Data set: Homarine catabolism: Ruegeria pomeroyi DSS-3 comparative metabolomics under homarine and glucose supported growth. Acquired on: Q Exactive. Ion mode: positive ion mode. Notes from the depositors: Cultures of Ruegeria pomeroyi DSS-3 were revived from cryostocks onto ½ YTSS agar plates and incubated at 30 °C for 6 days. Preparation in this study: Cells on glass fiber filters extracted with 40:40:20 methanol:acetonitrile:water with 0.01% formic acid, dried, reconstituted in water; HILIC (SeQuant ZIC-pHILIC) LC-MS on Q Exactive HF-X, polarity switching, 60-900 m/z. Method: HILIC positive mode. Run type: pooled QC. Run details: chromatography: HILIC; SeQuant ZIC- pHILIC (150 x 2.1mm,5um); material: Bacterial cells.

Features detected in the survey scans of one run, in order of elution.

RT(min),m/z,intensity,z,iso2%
7.47,166.0862,2.9e4,-,-
7.47,138.0661,2.8e4,-,-
7.47,157.0970,2.6e4,-,-
7.47,199.1269,2.6e4,-,-
7.47,110.0715,2.3e4,-,-
7.47,155.0814,2.1e4,-,-
7.47,110.0603,2.0e4,-,-
7.47,106.0865,1.3e5,-,-
7.48,198.1285,2.6e4,-,-
7.48,208.1695,2.4e4,-,-
7.48,154.1223,1.9e4,-,-
7.49,134.1023,9.7e4,-,-
7.49,319.0543,2.4e4,-,-
7.49,107.0720,5.9e4,-,-
7.50,474.8930,2.1e4,-,-
7.50,243.2065,1.8e4,-,-
7.50,115.1231,2.2e4,-,-
7.50,211.1691,2.1e4,-,-
7.50,211.0763,1.9e4,-,-
7.52,125.1069,3.1e4,-,-
7.53,107.0720,4.0e4,-,-
7.53,171.1378,2.0e4,-,-
7.53,112.0759,1.8e4,-,-
7.54,142.0800,3.9e4,-,-
7.54,160.0968,1.8e4,-,-
7.54,60.0581,6.4e4,-,-
7.54,192.1747,2.0e4,-,-
7.54,128.0706,1.9e4,-,-
7.55,233.9144,1.9e4,-,-
7.55,342.2020,1.9e4,-,-
7.55,74.0607,5.7e4,-,-
7.55,124.0755,1.7e4,-,-
7.55,176.0919,1.9e4,-,-
7.56,104.9684,2.5e4,-,-
7.56,142.1167,1.8e4,-,-
7.56,107.0718,3.6e4,-,-
7.56,335.9847,3.1e4,-,-
7.56,88.0973,2.4e4,-,-
7.56,396.9156,2.1e4,-,-
7.56,120.0656,2.1e4,-,-
7.56,262.1476,2.0e4,-,-
7.56,180.1018,1.8e4,-,-
7.57,337.9824,2.6e4,-,-
7.57,243.2063,2.1e4,-,-
7.57,166.0858,2.0e4,-,-
7.57,170.0998,1.8e4,-,-
7.57,148.0392,1.8e4,-,-
7.57,126.1043,4.3e4,-,-
7.57,234.1851,1.9e4,-,-
7.58,107.0718,3.3e4,-,-
7.58,133.0625,1.8e4,-,-
7.58,64.0164,7.2e4,-,-
7.58,129.0659,2.3e4,-,-
7.58,96.0812,2.3e4,-,-
7.58,259.1472,1.9e4,-,-
7.59,172.1159,1.2e5,-,-
7.59,138.0912,7.9e4,-,-
7.59,313.1430,3.5e4,-,-
7.59,91.0506,2.7e4,-,-
7.59,135.1014,2.2e4,-,-
7.59,396.3942,2.2e4,-,-
7.59,313.1754,2.1e4,-,-
7.59,97.0652,2.0e4,-,-
7.59,199.1799,1.9e4,-,-
7.59,125.0823,1.8e4,-,-
7.59,126.8953,9.5e4,-,-
7.59,69.0454,3.3e4,-,-
7.59,136.0214,2.7e4,-,-
7.59,167.9215,2.4e4,-,-
7.59,224.1276,2.1e4,-,-
7.59,102.0341,2.0e4,-,-
7.59,120.0807,1.8e4,-,-
7.59,126.0913,1.8e4,-,-
7.60,126.1045,6.5e4,-,-
7.60,239.0643,5.3e4,-,-
7.60,62.0729,3.2e4,-,-
7.60,181.1389,2.7e4,-,-
7.60,180.8820,2.0e4,-,-
7.60,165.1470,1.8e4,-,-
7.60,119.9914,9.7e4,-,-
7.60,100.9371,4.9e4,-,-
7.60,165.9877,6.8e4,-,-
7.60,142.8692,2.8e4,-,-
7.60,166.0861,2.3e4,-,-
7.60,107.0606,2.0e4,-,-
7.60,213.0933,1.8e4,-,-
7.61,104.0373,1.9e4,-,-
7.61,142.0797,3.1e4,-,-
7.61,268.1037,2.3e4,-,-
7.61,226.9930,1.9e4,-,-
7.62,115.0949,3.0e4,-,-
7.62,105.0427,2.5e4,-,-
7.62,142.1225,2.2e4,-,-
7.62,144.0654,2.1e4,-,-
7.62,112.0621,1.9e4,-,-
7.62,84.0579,1.8e4,-,-
7.62,123.0554,5.5e4,-,-
7.62,180.9658,3.7e4,-,-
7.62,104.9684,3.5e4,-,-
7.62,163.0008,2.8e4,-,-
